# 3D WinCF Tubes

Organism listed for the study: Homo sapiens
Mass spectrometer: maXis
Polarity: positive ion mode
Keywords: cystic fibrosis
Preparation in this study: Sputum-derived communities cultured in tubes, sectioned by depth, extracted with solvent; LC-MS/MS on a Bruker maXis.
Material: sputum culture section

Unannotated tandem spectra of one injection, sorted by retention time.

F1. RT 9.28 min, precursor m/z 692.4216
# m/z  Relative
109.0988  242
135.1157  153
140.0662  158
156.1119  143
170.1188  123
184.0695  604
185.0761  141
186.0673  136
205.1518  121
226.2190  113
249.0399  113
280.1208  143
280.2739  192
282.1241  153
282.2710  113
311.2727  155
331.2164  183
333.2310  113
336.1842  123
343.2006  128
349.1630  121
447.1950  150
456.1984  118
462.0981  123
475.3842  180
480.4776  148
505.4622  187
511.4600  126
521.3805  141
553.4474  123
616.3439  148
634.4494  116
648.2841  118
653.3149  123
675.4551  138
692.4238  999

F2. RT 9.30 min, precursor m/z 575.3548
# m/z  Relative
103.0409  153
110.0685  135
123.1126  145
142.0897  121
161.0947  183
162.0665  117
177.0884  149
184.0719  109
184.1252  109
195.0041  133
205.0861  105
207.1039  139
211.0737  107
223.0941  205
233.0737  185
234.8695  139
251.0907  270
253.1190  155
270.1103  125
270.1495  121
291.0826  127
317.1786  145
320.2057  107
333.0857  111
351.1096  274
403.2168  222
404.2194  105
461.3332  143
463.2298  357
464.2301  362
515.3342  314
531.3318  127
572.7402  125
573.4059  129
573.4220  187
575.3542  999

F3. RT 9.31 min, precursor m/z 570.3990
# m/z  Relative
72.8973  141
87.0367  93
89.0569  136
91.0624  145
98.0575  100
128.0560  96
146.0651  91
149.1397  96
161.0939  114
170.0539  94
184.0659  96
187.0728  108
189.0882  124
204.1336  101
205.0822  430
206.0467  114
223.0885  93
233.0777  227
251.0891  999
252.0909  206
253.0982  94
255.1218  107
266.1034  98
269.0968  243
275.2016  98
293.1211  110
311.1042  115
327.1585  94
349.1646  96
360.1240  119
362.2549  107
381.2211  120
398.2776  112
455.2136  93
460.2709  96
568.5627  182

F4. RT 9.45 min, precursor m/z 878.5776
# m/z  Relative
126.0035  201
149.0619  159
184.0720  236
216.8660  171
219.1644  180
269.0037  222
283.9928  300
302.2926  168
305.9808  337
337.1942  147
381.1572  171
388.1583  147
415.1718  526
416.1780  185
471.2404  489
472.2408  323
519.3483  150
527.2968  999
528.2955  384
552.3763  152
565.2429  147
581.2363  557
584.3613  164
603.5258  152
605.5481  168
619.2957  157
637.3106  484
638.2897  164
675.3403  346
676.3539  199
690.6469  150
693.3595  267
731.4039  260
749.4271  199
843.5237  178
878.5831  204

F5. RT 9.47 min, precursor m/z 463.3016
# m/z  Relative
105.0667  50
109.0566  54
139.1101  63
141.0488  48
141.0678  72
166.0670  52
181.0548  61
182.0539  84
184.0722  60
186.1241  60
194.0225  45
206.0422  47
207.1096  50
207.1668  56
216.9188  52
219.1762  46
220.0423  49
254.1384  79
268.2772  59
278.0947  53
287.8794  46
295.1198  62
341.0676  67
347.8007  48
351.1765  469
352.0698  44
353.1771  47
353.7130  49
366.3374  47
384.1192  50
403.3199  51
408.2455  81
420.3681  45
430.3349  46
460.3316  90
463.3011  999

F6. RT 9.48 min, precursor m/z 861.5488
# m/z  Relative
72.0663  156
99.1096  134
161.0560  134
177.0804  134
180.1384  161
184.0708  979
203.1293  130
219.1674  141
283.0132  156
283.9943  258
284.0303  132
324.0304  141
354.1618  150
397.1595  150
397.2189  167
397.3655  174
415.1793  343
416.1794  132
463.2992  136
463.3092  242
471.2361  394
472.2352  163
527.3008  999
527.3936  165
551.3751  139
563.2278  163
576.5953  132
583.3585  183
603.5303  262
604.5327  211
605.5552  183
638.2952  139
732.4273  176
844.4422  172
857.7055  205
858.4866  172

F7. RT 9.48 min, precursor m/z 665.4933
# m/z  Relative
79.9873  110
97.0423  124
107.9679  126
125.0836  136
139.0843  124
144.0600  132
169.1891  114
173.1214  116
179.1818  155
184.0631  118
204.0853  116
219.0938  116
227.1167  126
265.2599  136
265.2816  110
270.1788  116
280.2589  155
283.3071  130
302.1303  120
308.1413  116
311.2940  144
314.2738  110
440.1952  134
495.2603  171
496.3366  116
520.5058  197
521.5109  211
551.3294  207
552.3344  112
554.8414  114
605.4112  108
607.3907  138
608.3829  122
662.4334  223
663.4068  114
665.4985  999

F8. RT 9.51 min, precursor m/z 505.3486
# m/z  Relative
79.0531  164
95.0835  168
98.9771  101
123.1215  101
132.0827  112
135.1158  110
137.0569  141
137.1290  125
138.0501  125
186.0592  143
187.1590  114
190.0475  85
216.1029  99
223.0964  105
225.0962  110
236.1449  78
237.0683  172
239.2312  101
243.7849  119
279.0815  132
281.0996  128
304.2629  87
343.9818  134
365.2086  94
377.9265  90
378.9978  103
391.1999  99
393.2246  322
394.2296  87
444.9194  85
463.3586  85
502.4010  105
503.2684  99
503.3327  175
503.3797  152
505.3459  999

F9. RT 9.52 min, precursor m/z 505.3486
# m/z  Relative
50.0364  125
111.1075  117
123.1153  170
127.0366  131
133.1012  172
147.1096  94
151.0686  109
155.1718  127
159.1142  90
162.0541  180
183.0585  90
185.0867  103
199.1679  111
223.1229  100
225.0960  107
231.1793  82
233.1178  109
234.9212  96
239.2363  100
280.0840  178
347.2189  82
391.2037  88
392.2050  144
393.2257  339
393.2667  164
393.2943  94
394.2319  98
401.8840  117
450.3066  111
463.3592  105
463.4148  84
464.3482  86
465.3425  88
503.2875  109
503.3361  152
505.3448  999

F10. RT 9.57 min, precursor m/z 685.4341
# m/z  Relative
123.1146  116
129.8505  120
137.1263  154
151.0684  120
152.1086  154
159.1161  126
185.0705  152
215.1099  141
222.1111  126
223.0602  290
225.1434  141
229.1446  199
246.0866  131
280.1401  124
296.1097  118
309.2085  120
318.1985  137
323.1520  238
339.2892  193
352.1104  144
377.2225  131
406.1910  124
437.3610  124
463.4157  122
493.3881  165
533.4116  309
535.4419  118
543.4971  133
553.3231  133
608.4468  114
609.4033  186
622.4378  116
628.4086  152
675.0145  139
680.6871  124
685.4302  999

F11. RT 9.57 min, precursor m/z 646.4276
# m/z  Relative
159.0777  104
177.0830  64
205.0862  61
223.0940  208
225.1136  66
231.0943  75
234.1420  67
234.1759  75
235.1515  107
236.1558  124
236.1931  72
241.1032  279
256.1328  63
261.1017  72
262.1420  128
263.1852  77
264.2632  75
265.1042  155
274.1455  80
280.1534  232
281.1455  74
283.1160  209
284.1219  67
292.1550  118
302.1335  87
320.1467  139
321.1482  150
472.2675  84
474.2819  79
528.3363  95
534.2988  276
584.3878  184
586.4003  142
589.3692  79
644.4105  637
646.4257  999

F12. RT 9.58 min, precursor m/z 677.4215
# m/z  Relative
115.0712  157
125.0656  179
127.1373  133
184.0673  256
197.1835  133
213.1202  135
236.1656  145
250.2612  152
251.0881  213
258.2491  133
279.0832  360
280.0822  174
287.0970  138
297.0921  227
305.1158  138
306.1341  148
495.2631  532
496.0835  167
496.2591  206
505.2749  527
506.2738  143
533.4074  135
535.4630  143
551.3257  585
552.3214  254
578.3812  143
607.3867  433
608.3959  319
617.4004  191
618.3874  138
663.4558  307
664.4591  273
674.4592  225
674.5549  179
675.6086  169
677.4177  999

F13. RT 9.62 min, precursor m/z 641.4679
# m/z  Relative
171.1102  80
201.1185  71
207.1337  71
228.1360  112
229.1152  75
232.1292  101
234.1468  639
235.1474  96
237.1042  67
241.1033  72
256.1308  279
257.1382  71
260.1243  103
262.1399  283
263.1450  88
274.1413  445
278.1353  96
279.1387  129
280.1510  999
281.1565  247
283.1175  96
284.1264  80
292.1489  91
298.1589  78
302.1357  405
316.1518  66
320.1462  974
321.1493  206
376.2089  117
389.1988  78
450.2759  123
472.2660  71
477.3137  215
478.3205  67
532.2880  73
584.3894  233

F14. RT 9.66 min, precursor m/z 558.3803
# m/z  Relative
91.0485  64
133.0614  84
135.0778  86
151.0732  138
153.0872  63
161.0552  106
163.1085  94
175.0684  75
179.0673  373
181.1184  131
197.0784  511
199.0941  108
207.1326  69
208.1287  229
215.0850  79
234.1082  79
235.1184  60
236.1259  547
237.1280  62
239.0889  250
252.1222  85
254.1346  257
255.1411  95
272.1267  62
305.1696  81
334.1254  120
386.2235  70
388.2473  165
389.2411  65
446.2492  220
447.2524  99
448.2647  216
449.2664  72
498.3562  65
500.3646  219
558.3739  999

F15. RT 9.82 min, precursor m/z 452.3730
# m/z  Relative
97.0229  98
97.0592  64
106.0411  75
107.0836  87
110.0561  83
120.8774  74
125.0615  65
134.0917  80
136.1072  323
150.0955  88
153.0520  63
155.1101  64
164.1036  91
171.0032  90
171.0328  85
178.0768  64
189.0135  300
190.0174  65
198.1847  64
210.1143  78
279.2100  88
294.3138  70
300.8260  70
301.1392  353
302.1325  102
334.1644  67
347.3305  84
349.1965  81
354.3493  65
366.3417  77
387.3565  73
407.2184  77
409.3393  88
413.2642  999
414.2699  329
415.3176  67

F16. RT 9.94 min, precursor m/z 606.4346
# m/z  Relative
120.0786  104
135.1155  84
138.0756  83
142.1169  88
144.1102  108
151.8907  100
163.9067  87
189.1235  210
190.1212  88
190.1399  83
217.1175  344
218.1180  158
219.1320  107
219.1614  91
233.1632  98
235.1292  319
245.1117  200
258.1477  439
259.1442  182
276.1552  999
295.1608  95
304.1505  194
322.1640  213
336.1800  513
337.1801  182
337.2343  123
351.2309  86
364.1738  309
391.2428  135
434.2845  297
435.3039  137
449.3048  99
494.3111  153
495.3104  130
604.5470  126
606.4332  374

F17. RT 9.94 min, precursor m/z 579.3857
# m/z  Relative
116.0651  79
125.0902  112
167.1267  96
188.1309  87
189.0017  87
197.0636  77
214.0842  100
214.1112  86
225.0690  77
225.2241  79
228.8275  77
230.1044  96
231.1550  77
238.1037  74
241.1965  102
248.0930  102
250.1388  82
255.2264  73
264.2625  74
267.2914  92
281.2442  79
281.7198  74
323.3043  87
347.1446  71
368.2765  77
368.3070  89
377.1804  90
388.2444  73
395.2085  92
405.2203  73
465.2528  76
467.2588  118
535.3485  74
576.3887  134
577.3652  376
579.3813  999

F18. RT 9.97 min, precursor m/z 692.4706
# m/z  Relative
101.0689  220
147.0522  139
182.0776  139
184.0232  148
184.0736  275
201.0894  134
201.9134  176
211.0588  157
228.0853  298
229.1984  150
238.1439  148
284.1484  361
290.2292  155
292.2886  132
316.1712  190
317.8489  169
323.1660  148
338.1671  155
341.2118  143
386.2115  139
409.2033  130
448.2980  157
450.2898  176
492.8896  141
498.3368  160
520.3248  136
610.4699  210
626.3649  199
632.4478  652
633.4390  342
688.6174  153
689.4718  157
689.5053  393
690.5063  222
690.5244  173
692.4724  999

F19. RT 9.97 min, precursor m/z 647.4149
# m/z  Relative
88.0469  135
101.0656  169
112.0949  113
167.0630  133
181.1329  121
211.1349  121
229.1835  117
235.1326  426
239.1210  121
262.8582  125
263.1291  298
264.2650  641
265.2690  197
281.1399  390
281.1840  117
282.1439  141
282.2722  227
299.1324  125
306.1285  177
329.1896  187
347.1384  123
405.0157  127
420.3286  113
436.2786  127
475.2696  115
489.3652  145
535.2995  181
538.3383  129
549.4991  139
586.4147  115
587.4042  388
601.5058  113
644.5962  203
645.4705  255
645.5208  145
647.4124  999

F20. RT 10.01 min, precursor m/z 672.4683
# m/z  Relative
114.0820  139
123.0863  160
135.1135  141
182.0757  179
183.8181  141
195.0995  137
207.0993  386
217.0709  160
217.0901  179
228.0811  228
230.0686  146
235.0963  194
237.0726  162
238.0765  173
239.0863  228
244.1266  186
251.0938  213
261.0700  249
262.0847  139
269.1020  145
279.0822  999
280.0924  185
281.0955  177
284.1448  177
284.1665  156
289.1446  154
297.0939  858
302.1574  244
309.0966  150
319.1483  196
353.1572  333
386.2199  152
414.3095  158
465.2961  234
669.3727  146
670.6067  198

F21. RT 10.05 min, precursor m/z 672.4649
# m/z  Relative
74.9106  170
134.0847  147
193.0842  192
219.0940  155
228.0816  218
233.0847  179
237.0758  211
239.0898  265
246.1545  175
255.0743  149
255.1378  142
257.0989  328
261.0717  552
261.1532  145
265.2513  149
275.1390  162
279.0836  999
281.0975  203
283.2638  164
289.1415  229
290.1368  224
297.0932  693
309.0923  196
310.1828  160
311.2902  151
317.1301  315
321.1877  158
323.1117  179
353.1574  548
353.2274  164
354.1616  175
373.1302  153
409.2223  250
561.3227  181
613.4009  142
670.6086  207

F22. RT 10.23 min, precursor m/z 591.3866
# m/z  Relative
115.0694  93
139.0940  85
149.0598  122
150.0614  91
152.0748  80
168.0639  132
177.0505  77
194.0522  75
194.1263  149
195.0606  180
196.0648  112
211.0596  311
212.0595  212
213.0736  495
267.1198  169
269.1331  112
307.1098  246
310.3117  117
335.2178  109
391.2778  105
392.3022  81
418.2498  89
419.2383  168
420.3445  76
423.1982  137
462.3635  77
479.2593  470
481.2744  150
531.3610  128
532.3710  104
533.3780  117
588.4282  113
588.5533  132
589.4310  90
589.5327  98
591.3882  999

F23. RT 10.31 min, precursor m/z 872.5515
# m/z  Relative
140.1203  80
184.0686  167
208.0292  75
210.1043  93
210.1276  66
241.1691  84
278.1911  98
284.0077  84
291.1404  70
295.1329  71
344.1884  102
372.1704  70
390.1854  108
391.1908  138
423.2633  98
446.2533  80
503.5067  79
562.5057  79
575.5294  110
596.3918  69
645.5487  71
725.5517  78
727.5458  75
787.4341  71
791.5635  79
791.5875  75
792.6027  85
804.5627  80
808.5792  116
812.5159  79
812.6030  93
813.5640  181
813.7349  73
814.5591  119
868.5549  82
872.5474  999

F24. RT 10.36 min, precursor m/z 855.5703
# m/z  Relative
99.0384  173
135.1157  150
184.0667  362
237.1081  150
278.1844  141
283.9992  210
290.2354  145
291.0352  125
316.2023  159
344.2214  143
383.2901  131
386.2420  157
398.2193  129
416.2051  148
416.2456  141
417.7477  127
433.2377  131
434.2453  127
438.2147  143
444.2863  145
489.2954  166
508.3221  166
516.3224  171
532.3406  141
575.4984  134
581.3744  131
605.3885  275
680.4603  143
691.5089  143
732.3902  134
791.5785  134
794.6118  148
851.5879  215
851.6271  155
853.6833  221
855.5741  999

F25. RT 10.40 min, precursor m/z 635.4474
# m/z  Relative
87.0404  163
101.0686  170
137.0847  153
149.1323  198
158.0877  143
177.1175  170
197.1112  165
236.8967  125
239.0895  148
241.0578  135
242.0743  160
264.2725  138
269.2419  140
279.0337  180
282.2841  148
296.2607  165
311.2875  148
312.0867  175
327.3347  123
329.1607  125
335.4153  148
352.2975  148
406.3719  125
409.1881  138
411.2075  183
503.2921  140
505.3859  168
521.3142  193
522.3792  133
523.3207  125
632.4976  133
632.6066  143
633.4333  668
633.5448  140
633.6154  315
635.4477  999

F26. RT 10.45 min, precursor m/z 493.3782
# m/z  Relative
95.0455  98
109.0615  180
125.0549  188
129.0645  107
133.0647  113
153.0447  111
157.0971  127
181.0454  252
182.0783  170
185.0924  100
186.0999  93
188.0671  102
254.0405  93
270.3132  172
271.0426  91
295.1535  105
296.8088  86
309.1024  320
310.0955  95
310.1235  114
312.2908  86
349.3229  86
365.1589  139
383.2112  86
395.2449  98
405.3254  999
406.3283  420
407.3295  197
408.8971  105
433.3190  593
433.3721  86
434.3257  232
451.3331  170
452.3294  177
454.3295  173
493.3835  252

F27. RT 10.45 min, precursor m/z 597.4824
# m/z  Relative
83.0549  78
93.0616  89
101.0686  90
123.9900  92
132.1033  88
149.1131  82
150.0860  142
164.1208  84
179.1315  92
189.0518  199
190.1189  150
191.1234  94
192.1346  171
207.0623  336
208.0638  80
216.1045  96
219.1177  88
225.0746  999
226.0806  135
234.1084  106
262.1040  360
263.1114  78
264.1217  525
265.1233  184
281.1341  123
305.2174  97
311.3115  86
313.1971  134
313.3316  78
337.1109  88
393.3895  90
411.2732  174
461.7394  86
488.3071  122
594.6237  85
595.4533  756

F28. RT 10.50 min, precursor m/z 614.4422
# m/z  Relative
89.0533  45
101.0661  80
109.0615  54
110.0269  57
110.0624  45
118.0847  52
118.1046  55
121.0983  49
153.0570  59
173.1086  50
175.1467  46
184.0580  51
189.0705  48
197.1450  45
205.1383  45
220.1076  45
221.0766  60
225.0444  45
250.1519  48
255.1222  44
263.2006  47
276.1250  47
281.0468  47
299.2936  53
362.3362  44
362.3953  48
390.1912  88
391.1898  46
446.2499  53
450.3833  45
502.3138  341
503.3229  69
558.3834  62
566.5823  53
600.5355  49
614.4388  999

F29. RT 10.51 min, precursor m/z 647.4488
# m/z  Relative
123.1280  41
133.0828  32
142.1749  32
143.0985  31
154.1260  34
162.0768  32
184.8785  36
207.1381  34
209.0452  37
209.0782  32
252.2661  38
254.0728  88
260.2339  34
264.2677  119
265.2668  74
283.2769  36
311.0795  38
348.4126  36
394.3476  35
406.1995  31
494.2616  32
507.3092  31
511.4594  31
517.3055  49
533.5058  50
535.3234  296
536.3239  66
536.3776  31
537.3222  31
537.3896  38
545.3160  32
627.5923  34
644.6014  86
645.5328  41
645.5934  43
647.4474  999

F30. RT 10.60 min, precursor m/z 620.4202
# m/z  Relative
89.0569  279
95.0783  274
105.0626  288
109.1028  237
123.1125  269
127.0859  330
135.0416  223
151.0782  451
153.0936  256
154.1729  209
182.0753  237
184.1440  237
187.8420  256
207.0780  246
211.0938  279
236.2331  269
241.0978  246
252.2688  297
264.2611  999
265.2747  274
274.1899  218
343.2480  223
362.3947  311
367.2130  297
448.6628  214
484.3631  283
507.2948  632
509.2992  279
515.3196  223
558.0207  274
560.3922  223
616.5258  288
617.4937  223
617.5890  330
618.5880  293
620.4138  887

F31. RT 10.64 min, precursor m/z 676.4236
# m/z  Relative
87.0588  215
113.1303  218
145.0958  209
149.1248  187
171.1026  221
195.1676  147
232.0715  147
259.2115  192
265.1989  204
283.1160  164
289.1858  150
292.2975  192
308.3433  147
310.1647  153
310.3058  175
321.2305  198
335.1903  484
370.3276  173
371.2157  170
391.2602  422
411.0050  204
454.3564  181
465.3291  385
469.2913  164
519.4202  173
535.5274  226
577.5210  156
595.4434  173
597.4929  161
661.4514  164
673.4969  526
673.6032  167
674.4334  229
674.4999  762
674.6564  167
676.4300  999

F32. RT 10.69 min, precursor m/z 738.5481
# m/z  Relative
101.0667  96
117.0848  104
121.0961  116
164.0034  106
181.0456  182
184.0710  999
186.0715  170
193.1929  96
203.1761  96
204.0513  92
221.2357  135
225.0873  123
233.1818  92
235.1744  130
239.2342  195
247.8931  96
288.1833  98
313.2765  177
320.1455  103
352.2381  99
399.2346  94
404.2351  94
479.3802  98
577.4842  121
597.4803  111
599.4995  346
600.4887  113
603.5203  96
661.6951  99
683.4942  180
704.4974  99
721.5847  98
735.4940  161
735.5529  146
736.6390  130
738.5456  787

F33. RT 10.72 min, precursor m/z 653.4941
# m/z  Relative
95.0804  144
121.1027  124
137.1105  97
156.8406  136
162.9920  120
175.1469  103
181.0470  93
197.2204  134
222.2362  128
263.9967  95
264.2657  659
265.2744  199
267.0883  93
279.0872  101
279.1603  91
282.2769  105
283.2747  97
292.3222  93
296.9835  87
299.8648  103
323.2978  113
338.2690  87
347.3305  89
368.3917  89
371.2398  180
503.6898  87
567.9459  89
586.3946  97
586.4476  91
589.4699  97
589.5037  99
633.6389  142
635.5920  85
651.2946  87
651.4733  136
653.4925  999

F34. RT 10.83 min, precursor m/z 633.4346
# m/z  Relative
105.9939  106
147.0063  91
168.0716  85
177.0491  83
182.0731  87
185.0817  99
193.0384  93
195.0571  102
212.1527  93
223.1292  91
231.0830  103
235.0954  90
239.0603  108
249.2127  102
251.1213  93
252.2757  117
264.2456  99
337.1512  83
346.3459  87
347.1838  125
391.1966  83
409.1829  164
410.1744  93
429.1448  99
460.7961  93
465.4164  87
507.9867  94
519.3585  87
521.3079  369
569.3018  100
576.5014  93
578.2493  96
585.6057  108
631.4871  137
631.5995  87
633.4345  999

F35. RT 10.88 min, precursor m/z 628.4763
# m/z  Relative
83.0420  117
109.0674  176
121.0936  133
123.0374  131
127.1261  127
130.0091  150
149.0547  299
151.0751  125
151.9273  127
169.0469  273
170.0199  138
177.0489  237
179.0684  123
189.0672  146
195.0603  324
197.0799  582
199.0919  115
211.0589  206
221.0421  417
223.0572  311
237.1320  150
239.0557  904
240.0546  208
241.0681  999
241.1068  113
251.1180  176
253.1123  150
263.0859  133
267.1319  125
277.0962  115
281.1159  121
295.1138  133
297.1279  324
315.1336  225
370.2053  123
475.7776  135

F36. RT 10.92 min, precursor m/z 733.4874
# m/z  Relative
184.0699  212
185.0709  25
207.1013  24
217.0860  31
233.0782  28
235.0941  30
236.0981  37
239.0870  27
253.0711  19
261.0720  25
279.0850  97
280.0877  40
281.0908  42
289.0280  20
297.0967  72
298.0957  28
353.1629  58
354.1611  35
496.3380  20
561.3373  67
562.3497  34
575.5157  21
615.4925  24
616.4976  32
617.3932  38
618.4065  22
621.3632  95
622.3658  29
673.4660  124
674.4753  70
675.4653  20
676.4963  23
730.5241  112
731.5240  70
731.6684  24
733.4874  999

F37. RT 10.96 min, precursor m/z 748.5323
# m/z  Relative
81.0649  126
109.0947  203
111.1140  98
123.1105  92
125.0927  95
129.0908  100
138.9790  116
144.1136  106
156.9501  106
184.0712  252
200.1064  92
228.0833  228
236.2396  90
295.1978  90
308.3035  116
339.3008  159
424.3643  103
429.3463  93
443.3401  97
443.4364  118
444.3118  97
465.2274  95
538.9755  102
554.4012  156
576.3833  185
578.5836  102
603.5356  395
605.5512  380
606.5468  180
615.4900  95
667.5294  192
688.5118  359
690.5131  98
745.5511  102
746.4953  167
748.5333  999

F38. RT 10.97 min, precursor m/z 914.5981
# m/z  Relative
87.0390  199
212.1207  170
287.0843  165
297.6759  136
303.1128  149
333.0969  136
337.1144  157
342.1663  131
351.1037  248
351.1533  152
352.1039  157
355.3979  144
369.9882  141
372.2209  136
375.7578  133
378.1937  306
381.1514  204
391.1649  133
396.7837  139
418.1889  222
419.1888  316
420.1953  133
426.2091  136
477.2562  173
481.2450  165
482.2486  131
490.3176  217
537.3060  144
577.5034  157
688.5953  157
780.5488  358
831.2203  146
857.5971  136
911.5351  165
912.6544  207
914.5922  999

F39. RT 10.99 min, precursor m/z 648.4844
# m/z  Relative
121.0974  139
134.0157  133
176.1054  141
188.1075  200
190.1184  214
226.1175  202
227.1071  196
245.1074  202
252.2671  254
259.7632  145
261.0721  131
264.2663  999
265.2679  196
282.2946  159
286.1414  569
287.1457  186
304.1494  248
322.1632  234
332.2183  180
359.2310  131
360.2051  165
360.2320  137
378.2253  291
406.2196  388
418.2968  155
426.2357  131
434.2843  327
435.2922  133
436.2947  135
462.2836  164
490.3606  303
559.6103  131
560.3987  165
587.5532  141
646.4702  147
646.6277  274

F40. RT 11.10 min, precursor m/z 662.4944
# m/z  Relative
187.0935  52
212.0827  50
224.0502  51
225.0392  62
252.2704  59
277.1836  52
283.1832  54
283.2568  74
306.2121  65
313.2536  59
316.1736  58
382.0841  67
403.3278  64
413.0957  53
420.2620  60
420.3052  90
421.3125  57
427.2885  52
448.3420  59
478.3224  60
483.8775  65
487.2856  50
497.6882  57
523.3654  48
532.3538  75
543.4791  52
550.3670  193
550.4903  65
551.5262  57
559.4538  50
579.0178  61
599.4582  55
659.5073  51
660.4645  55
660.6426  113
662.4947  999
